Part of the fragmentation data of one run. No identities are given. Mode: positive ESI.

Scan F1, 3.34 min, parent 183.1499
m/z  intensité [%]
111.0455  14
125.1435  3
125.9861  8
131.9720  7
141.9521  7
143.9620  7
156.1375  54
157.1452  11
159.9696  26
165.0861  5
167.1127  5
183.1470  100

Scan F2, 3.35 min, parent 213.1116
m/z  intensité [%]
85.0742  37
101.0663  60
134.0645  96
162.0057  60
167.0125  100
194.0829  23
195.1172  79
196.1317  41
197.0789  86

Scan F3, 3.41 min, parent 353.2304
m/z  intensité [%]
119.0590  5
137.0610  5
149.1004  9
213.0533  5
225.0709  6
251.2001  7
311.3351  5
315.0200  4
319.1794  5
325.1737  6
335.2225  11
351.1436  4
351.1691  5
351.2089  5
353.2262  100

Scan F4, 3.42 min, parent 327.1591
m/z  intensité [%]
131.0511  13
137.0630  70
140.0489  21
148.0834  12
161.0565  12
163.0759  41
168.0374  15
171.0735  20
175.0759  19
182.0588  12
226.1064  14
263.1014  13
269.0886  17
285.2728  14
291.1932  21
295.1335  35
296.1324  15
302.0301  19
309.2297  17
325.1043  19
325.2747  27
327.1544  100

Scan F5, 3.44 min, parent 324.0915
m/z  intensité [%]
127.0411  5
143.1030  4
179.0980  8
181.0500  100
182.0518  12
182.9638  4
201.0129  3
205.0097  3
237.0270  20
248.0195  4
255.0403  4
259.0468  10
277.0583  5
277.0952  5
285.0801  7
286.0733  4
298.0277  4
301.0569  12
310.2260  3
313.0595  4
314.0757  5
316.0411  3

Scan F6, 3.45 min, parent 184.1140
m/z  intensité [%]
95.0200  22
143.0883  20
143.9962  22
161.1021  28
180.0131  17
184.1170  100

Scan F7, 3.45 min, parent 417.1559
m/z  intensité [%]
143.0355  8
167.0690  100
168.0735  11
171.0706  9
173.0610  19
179.0675  7
182.0495  8
196.0521  7
205.0839  8
206.0624  7
211.0856  7
221.0778  7
222.0998  7
235.0960  11
243.1603  10
296.0680  8
301.0634  8
359.1630  7
383.1729  14
390.1589  8
415.1761  8
417.1535  96

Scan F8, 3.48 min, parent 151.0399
m/z  intensité [%]
120.0390  3
151.0369  100

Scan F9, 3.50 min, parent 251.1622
m/z  intensité [%]
109.0663  11
151.1072  9
173.1091  4
177.1140  7
192.0769  8
209.1530  6
230.0501  3
231.0285  6
235.1378  6
251.1601  100

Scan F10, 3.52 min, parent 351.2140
m/z  intensité [%]
190.0745  9
193.0716  4
195.0978  7
201.0557  10
208.0780  15
261.1794  8
269.1475  15
280.8370  3
280.9926  10
293.1263  9
303.1015  5
329.3429  12
333.2034  5
334.2075  10
349.2018  17
351.2113  100

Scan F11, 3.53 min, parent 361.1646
m/z  intensité [%]
130.0735  24
157.0620  31
167.0701  65
179.0810  33
181.0846  85
189.0909  49
190.0927  71
205.0956  23
213.0856  26
213.1633  26
227.1348  29
236.0773  34
279.1487  24
302.1071  28
306.1519  28
311.1293  35
317.1391  58
318.1445  42
327.2161  25
330.1408  29
345.0892  31
361.1593  100

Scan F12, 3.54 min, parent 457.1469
m/z  intensité [%]
163.0678  18
179.0767  14
187.9728  24
193.0886  20
218.0556  17
227.0669  15
229.0422  15
232.0704  36
234.0827  18
283.0826  13
291.0903  16
303.1571  20
305.1176  21
319.0928  16
324.0948  15
359.1198  17
398.0763  14
404.0511  17
429.1566  20
441.1542  18
455.1278  16
457.1450  100

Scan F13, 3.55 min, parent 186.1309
m/z  intensité [%]
97.0308  8
127.0938  12
145.0981  30
147.1335  8
159.0797  10
163.1162  78
164.1147  10
167.1121  14
169.1271  13
182.1302  19
186.1317  100

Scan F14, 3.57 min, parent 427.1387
m/z  intensité [%]
105.0714  18
190.9649  16
193.0920  16
219.0556  21
219.0738  12
245.0387  12
253.1114  20
264.1625  10
267.1679  13
268.0808  15
269.0683  8
286.1893  13
308.0181  11
328.1322  13
361.1707  11
373.2456  10
382.2115  10
407.2491  9
408.2423  11
425.2209  27
425.2752  9
427.1342  100

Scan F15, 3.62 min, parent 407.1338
m/z  intensité [%]
109.0665  18
144.0800  27
155.0595  18
155.0726  22
166.0541  24
177.0569  19
180.0604  19
180.0799  43
181.0499  100
192.0783  23
193.0833  23
195.0634  21
208.0786  64
225.0766  23
226.0817  85
233.0377  26
243.0486  22
265.1645  31
376.1388  18
389.1599  21
405.3623  20
407.1294  52

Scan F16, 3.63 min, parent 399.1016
m/z  intensité [%]
101.0629  10
117.0978  17
127.0763  14
146.0381  11
159.1118  12
183.1044  7
187.0318  9
191.0288  5
204.0270  14
205.1415  8
210.0862  8
221.1651  14
225.0388  7
265.0533  13
294.0855  10
297.1824  8
335.2285  12
339.1415  7
341.0804  7
343.9768  8
397.3871  12
399.1036  100

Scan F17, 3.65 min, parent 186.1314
m/z  intensité [%]
75.0246  14
86.1017  13
93.0409  17
97.0640  23
127.0959  26
139.1160  16
146.1070  16
162.1014  13
163.1135  84
169.9775  13
181.1245  65
181.2229  4
182.1261  15
186.1322  100

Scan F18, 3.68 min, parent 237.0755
m/z  intensité [%]
87.1021  24
135.1066  19
137.0622  52
138.0685  17
163.1355  19
165.0497  19
167.0380  21
176.0427  16
179.0308  11
181.0526  11
195.0923  5
213.1076  22
219.0688  11
223.0587  15
235.1848  21
237.0726  100

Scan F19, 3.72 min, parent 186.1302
m/z  intensité [%]
145.1047  32
155.0841  11
158.0347  14
162.1060  9
163.1112  100
163.9463  17
163.9915  5
164.1099  6
170.0559  6
177.0100  5
181.1228  55
181.9535  19
182.1221  3
186.1286  53

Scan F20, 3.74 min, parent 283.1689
m/z  intensité [%]
107.0512  100
202.0618  42
215.0201  36
224.0782  42
233.0525  34
265.1022  11
265.1852  47

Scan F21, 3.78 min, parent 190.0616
m/z  intensité [%]
132.1055  7
147.0448  11
175.0399  7
176.0442  5
190.0632  100

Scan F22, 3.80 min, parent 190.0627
m/z  intensité [%]
147.9713  10
160.0552  15
175.0350  9
190.0626  100

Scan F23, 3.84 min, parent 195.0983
m/z  intensité [%]
85.0634  10
102.0593  13
133.0639  18
177.0877  14
195.1021  100

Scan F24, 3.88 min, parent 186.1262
m/z  intensité [%]
93.0364  9
103.0576  8
127.0971  15
128.0928  7
145.1060  10
161.0952  8
163.1152  100
164.1147  7
181.1257  42
182.1272  14

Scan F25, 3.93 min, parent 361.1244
m/z  intensité [%]
107.0454  19
159.1059  22
167.0673  33
175.0364  30
176.9879  20
177.0701  24
179.0739  60
220.0704  21
221.1231  19
228.0516  26
229.0974  31
230.1398  27
231.0417  18
269.0781  27
283.0511  19
299.0891  20
302.0682  23
329.1007  75
330.1069  60
333.1320  100
336.1083  26
359.1279  20

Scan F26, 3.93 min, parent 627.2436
m/z  intensité [%]
133.0878  3
149.0580  7
153.0923  3
167.0707  8
177.0544  10
181.0510  14
181.0839  15
191.0714  17
192.0748  5
196.0682  4
207.0990  3
209.0798  100
210.0838  10
235.0886  4
263.0933  9
297.1142  4
367.1245  4
385.1271  5
387.1489  3
417.1521  15
418.1568  3
624.0269  4

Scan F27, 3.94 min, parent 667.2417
m/z  intensité [%]
161.0629  7
162.0666  8
181.0438  8
181.0594  9
183.0628  7
193.0896  6
209.0785  19
211.1009  8
217.0497  6
277.1238  6
369.1701  7
370.1269  6
387.1408  6
425.1130  8
440.1095  6
440.1487  22
441.1560  16
513.0223  6
579.3859  6
611.1742  6
621.2017  6
667.2349  100

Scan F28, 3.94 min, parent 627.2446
m/z  intensité [%]
149.0591  3
153.0909  4
166.0637  2
167.0680  7
177.0527  5
181.0478  13
181.0850  8
182.0881  5
191.0707  17
192.0717  3
193.0860  3
209.0806  100
210.0838  10
235.1026  3
263.0894  8
264.0938  3
357.1361  2
417.1564  17
418.1705  4
625.0318  2

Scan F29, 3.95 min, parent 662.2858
m/z  intensité [%]
153.0882  8
168.0751  8
177.0508  16
181.0497  34
182.0930  7
191.0715  40
195.1359  7
207.0636  9
209.0807  100
245.0854  9
260.0217  7
263.0940  10
267.1608  8
281.1402  7
287.0965  7
310.1172  7
338.2084  10
353.1075  12
357.1284  8
385.1301  11
417.1497  41
434.1655  8

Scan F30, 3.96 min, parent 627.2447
m/z  intensité [%]
149.0647  6
159.0522  9
167.0682  14
173.0629  8
177.0588  11
177.1161  5
178.0539  7
181.0493  9
181.0883  11
191.0726  16
192.0762  10
193.0870  7
194.0714  5
205.0903  6
209.0800  100
210.0841  25
263.0944  11
357.1336  7
399.1427  5
414.0355  6
417.1443  19
624.0455  8

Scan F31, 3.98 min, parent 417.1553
m/z  intensité [%]
99.0454  24
107.0472  13
150.0676  16
163.0652  15
167.0694  55
171.0420  21
173.0572  21
181.0491  100
182.0574  17
191.0700  90
193.1544  17
207.0702  17
209.0869  22
219.0710  12
252.0775  21
263.0904  63
268.1101  29
292.1073  16
362.2505  12
385.1329  36
399.1374  23
417.1525  62

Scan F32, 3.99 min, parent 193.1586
m/z  intensité [%]
81.0687  18
135.1146  21
136.1173  20
161.0579  46
162.0605  18
175.1478  55
176.1468  17
177.1449  19
193.1615  100

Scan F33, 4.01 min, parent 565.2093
m/z  intensité [%]
121.0302  8
153.0558  21
179.0687  21
190.0766  7
191.0684  11
237.0851  10
251.1037  6
262.0592  7
280.0740  17
295.0951  29
296.1046  7
297.0658  8
307.0914  9
323.0936  27
324.0961  15
325.1107  11
355.1174  100
356.1190  24
367.1194  12
368.1282  10
385.1264  31
409.7993  6

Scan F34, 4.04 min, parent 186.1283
m/z  intensité [%]
89.0377  8
99.9540  7
105.0666  7
145.1038  6
163.1140  100
163.8570  4
164.1194  21
167.1044  6
181.1235  23
186.1300  81

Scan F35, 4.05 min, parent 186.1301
m/z  intensité [%]
93.0378  5
95.0389  6
97.0467  4
98.0487  5
101.0391  6
111.0601  5
121.0717  6
127.0912  4
127.1047  7
144.8905  3
145.1077  15
153.8524  5
163.1139  95
164.1188  14
166.9681  2
181.1249  62
182.1288  4
183.1296  6
186.1301  100

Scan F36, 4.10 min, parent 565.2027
m/z  intensité [%]
93.0333  18
163.0705  18
167.0701  44
179.0768  15
181.0625  16
191.0721  20
241.0791  17
250.1092  16
253.0726  15
263.0685  15
294.0888  18
323.0882  52
325.1076  18
329.1004  28
337.1063  15
355.1187  100
356.1240  39
367.1196  19
385.1192  17
386.1243  16
563.3436  20
565.2014  67

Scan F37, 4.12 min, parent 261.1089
m/z  intensité [%]
101.0944  50
108.0779  46
139.1097  91
143.0409  100
193.0027  66
227.0767  87

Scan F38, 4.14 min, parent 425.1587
m/z  intensité [%]
95.0877  35
127.0782  28
135.0767  24
150.0651  25
151.0749  30
163.0765  24
175.0730  41
187.0831  23
191.1545  24
233.1077  23
251.1071  29
253.0835  23
262.0532  42
264.1038  24
324.1332  100
332.2185  27
336.1402  25
353.1002  31
359.1588  29
361.1539  24
395.1564  30
423.2448  41

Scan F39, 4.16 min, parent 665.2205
m/z  intensité [%]
99.0438  21
133.0902  22
177.1127  22
202.0594  13
278.1917  16
285.1076  15
287.1242  15
317.9362  12
329.1142  15
352.0925  16
361.1591  12
399.1463  12
404.0772  19
425.1213  22
430.1386  20
440.1451  63
441.1489  24
519.1579  15
568.1989  15
610.2082  16
662.3430  14
665.2293  100

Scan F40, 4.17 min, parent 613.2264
m/z  intensité [%]
151.0414  18
153.0535  27
167.0646  19
181.0513  69
191.0685  72
225.0762  37
263.0912  42
265.0845  17
295.1050  16
323.0915  48
324.0881  24
353.1036  41
355.1184  77
356.1224  33
385.1321  70
386.1318  16
387.1455  31
417.1550  100
418.1541  25
531.1568  23
581.2078  16
613.2202  54

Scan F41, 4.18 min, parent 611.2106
m/z  intensité [%]
153.0553  56
161.0626  19
167.0702  19
181.0507  90
191.0682  48
193.0502  22
208.0845  22
225.0758  79
297.1064  20
323.0950  100
324.0969  28
353.1031  85
354.1067  25
355.1177  92
356.1236  44
367.1233  25
385.1311  75
386.1331  27
387.1433  55
417.1534  61
531.1716  20
581.2028  19

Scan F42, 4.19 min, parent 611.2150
m/z  intensité [%]
137.0585  18
167.0663  34
175.0737  22
181.0535  68
182.0560  29
191.0666  34
203.0648  18
209.0801  22
225.0741  24
263.0907  34
293.0766  24
297.0732  21
323.0873  71
327.1604  20
337.1033  20
353.0977  42
355.1184  100
356.1357  24
385.1245  74
386.1423  27
387.1400  25
417.1548  37

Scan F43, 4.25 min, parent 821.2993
m/z  intensité [%]
161.0624  20
167.0682  36
181.0519  28
191.0719  31
207.0616  47
209.0787  24
221.0775  28
235.0942  18
263.1034  20
323.0993  17
355.1197  25
356.1128  17
357.1282  20
373.1230  16
374.1329  16
385.1247  25
416.1492  16
417.1565  20
641.2190  100
642.2186  25
667.2429  20
819.2977  20

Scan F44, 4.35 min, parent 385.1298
m/z  intensité [%]
95.0869  14
99.0403  16
152.0699  17
164.0866  12
218.0824  14
232.1372  16
251.9747  16
260.0887  13
261.0409  13
265.0872  13
289.0780  17
296.0876  14
307.0917  19
313.1123  14
315.0858  13
323.1028  18
335.0889  47
351.2344  18
355.1077  15
367.1198  100
368.1305  53
368.2180  23

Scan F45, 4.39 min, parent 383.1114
m/z  intensité [%]
167.0711  9
177.0570  7
181.0647  6
192.0975  7
201.0673  6
222.0802  7
223.0706  6
235.0725  6
237.0840  10
240.0736  9
251.0683  7
264.0797  7
279.0954  6
289.0828  7
293.0706  11
294.0789  8
305.0798  13
308.0723  8
323.1011  6
367.1154  13
367.2292  11
383.1122  100

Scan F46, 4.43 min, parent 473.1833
m/z  intensité [%]
83.0466  14
85.0648  13
111.0765  14
125.0988  15
151.0753  15
161.0579  17
167.0668  30
181.0545  16
188.0791  17
207.1427  13
217.0819  14
227.0692  13
239.0600  13
259.0971  100
260.1028  27
263.0838  13
319.1181  59
320.1139  18
365.2550  13
413.0736  13
455.1816  17
471.2601  22

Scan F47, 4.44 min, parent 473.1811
m/z  intensité [%]
136.0423  12
145.0548  11
167.0691  15
168.0814  11
177.0516  11
179.0679  15
188.0912  13
191.0718  14
207.1472  11
217.0857  11
230.0948  18
259.0960  100
260.1058  11
289.1031  18
319.1095  32
321.1277  11
384.1257  13
385.1720  12
416.2696  12
455.1672  21
455.2241  20
471.1938  12

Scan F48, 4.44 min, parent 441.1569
m/z  intensité [%]
175.0783  14
215.0656  15
221.0788  13
232.0548  14
251.0695  16
292.1071  14
307.0964  16
320.1077  16
321.1098  18
322.1210  39
323.1171  13
334.1216  29
337.1046  21
340.1282  15
352.1333  100
353.1305  20
393.1338  20
405.1253  66
411.1418  29
423.1406  34
439.2419  16
441.1536  45

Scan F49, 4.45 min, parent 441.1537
m/z  intensité [%]
201.0532  20
235.0799  20
276.0821  26
277.0853  45
281.1147  18
291.0958  45
294.0880  28
304.1076  19
306.0859  28
319.0934  38
320.0977  43
322.1219  24
334.1216  18
335.1036  21
340.1388  43
352.1311  100
353.1318  30
393.1375  27
405.1357  60
411.1330  37
423.1437  65
441.1544  21

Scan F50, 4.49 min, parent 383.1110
m/z  intensité [%]
137.0626  18
163.0783  23
190.0618  15
224.1183  15
225.0498  14
225.0952  25
251.1938  16
263.0774  15
265.0822  19
270.0067  16
277.0830  15
279.1028  18
280.1113  20
281.0853  14
289.0782  30
307.0867  16
321.0743  22
322.0811  25
355.1195  16
367.2742  15
381.1392  16
383.1093  100

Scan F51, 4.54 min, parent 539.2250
m/z  intensité [%]
89.0396  3
89.0578  6
131.0697  5
133.0864  19
134.0910  4
137.0583  6
145.0284  6
164.1061  4
166.0942  7
177.0536  100
177.1116  20
178.0559  5
195.0647  33
217.0886  5
283.1769  5
295.1322  6
296.1345  5
310.1995  3
327.1570  22
328.1633  6
345.1694  4
437.2246  4

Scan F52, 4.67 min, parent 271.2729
m/z  intensité [%]
195.0580  5
238.1520  7
240.2334  53
241.0827  4
241.2452  8
242.8947  3
248.1325  5
251.1576  2
253.1853  4
253.2108  8
254.2433  25
260.9589  6
271.2704  100

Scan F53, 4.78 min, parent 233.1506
m/z  intensité [%]
174.9479  11
193.9300  9
233.1541  100

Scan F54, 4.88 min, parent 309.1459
m/z  intensité [%]
133.0726  24
145.1068  10
157.0676  10
168.0874  8
175.0677  16
188.0536  10
219.0852  15
226.0549  11
229.0976  14
234.0980  15
235.0667  13
237.1049  10
237.1818  18
243.0831  9
249.1320  15
266.0937  21
290.2012  17
291.2031  11
309.1440  100

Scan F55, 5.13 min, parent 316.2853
m/z  intensité [%]
93.0731  6
99.0427  14
102.0928  7
122.0685  9
147.1152  7
179.0358  8
221.2234  10
250.2592  15
255.0485  11
256.1211  7
256.1454  14
264.0707  6
269.1242  8
280.2599  26
281.1620  3
281.2625  16
282.2406  7
297.1674  6
298.2785  21
299.2757  13
316.2813  100

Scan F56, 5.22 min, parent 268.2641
m/z  intensité [%]
97.0670  100
112.1062  21
119.0495  52
137.0912  48
141.1699  95
201.0350  67
216.1000  40
238.2525  87

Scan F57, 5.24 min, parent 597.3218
m/z  intensité [%]
154.0959  14
213.0894  7
246.1236  9
285.1023  10
293.1855  9
295.1443  9
297.2415  9
306.9824  8
307.2007  12
313.1888  13
323.0969  10
367.1328  8
390.1286  10
401.1522  10
409.2343  22
437.1822  12
437.2151  7
559.3034  7
564.4345  9
595.3337  9
595.3818  14
597.3244  100

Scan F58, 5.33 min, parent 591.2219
m/z  intensité [%]
93.0675  7
119.0564  8
137.0585  51
138.0639  7
151.0742  9
161.0603  9
163.0730  10
175.0743  25
189.0923  47
201.0935  7
203.1070  44
204.1158  7
205.0511  29
222.1233  7
247.0589  100
248.0630  26
265.0653  7
295.1349  12
296.1413  8
327.1597  32
328.1691  7
591.2228  25

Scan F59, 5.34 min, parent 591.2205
m/z  intensité [%]
133.0675  5
133.0835  5
137.0600  66
161.0644  8
165.0941  5
171.0802  6
175.0758  23
189.0924  16
191.1055  5
203.1050  40
204.1117  10
205.0506  12
221.1198  8
227.1295  7
247.0603  100
248.0654  18
265.0761  10
326.1484  6
327.1624  33
328.1615  17
589.3740  7
591.2245  18

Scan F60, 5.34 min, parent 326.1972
m/z  intensité [%]
91.0550  33
119.0875  54
127.0806  32
137.0572  63
155.1093  67
163.0751  55
177.0809  32
183.1737  38
184.1005  54
227.1671  32
245.0931  58
268.2695  73
285.2834  89
291.1961  100
295.1343  25
299.2561  41
304.1877  30

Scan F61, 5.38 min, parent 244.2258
m/z  intensité [%]
95.0877  10
99.0442  8
100.0773  12
149.1312  7
198.1990  11
220.9763  6
226.2124  8
227.2147  15
229.1499  8
244.2243  100

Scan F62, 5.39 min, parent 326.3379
m/z  intensité [%]
99.0625  55
133.1005  32
147.1173  41
164.1453  50
175.0681  45
208.1348  38
225.1521  39
239.1246  23
244.1234  38
263.2650  51
266.2060  38
275.1500  27
276.2723  21
279.1448  30
285.2780  81
291.1914  26
291.2732  28
292.2953  29
306.2761  29
307.2855  22
308.2986  100

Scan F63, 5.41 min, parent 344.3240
m/z  intensité [%]
93.0525  3
95.0850  3
135.1142  3
172.9464  3
194.1965  3
207.2226  3
225.2255  13
242.2482  3
243.1562  3
257.0172  3
278.2823  16
290.2824  6
291.2639  3
301.2044  3
306.2790  11
307.2763  3
308.2942  100
309.1723  3
309.2990  26
313.2043  3
326.3048  25
327.3020  6

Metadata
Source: Homo sapiens
Instrument: maXis
Preparation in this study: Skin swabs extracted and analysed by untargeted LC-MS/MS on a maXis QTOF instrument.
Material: skin swab
Clinical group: healthy
Data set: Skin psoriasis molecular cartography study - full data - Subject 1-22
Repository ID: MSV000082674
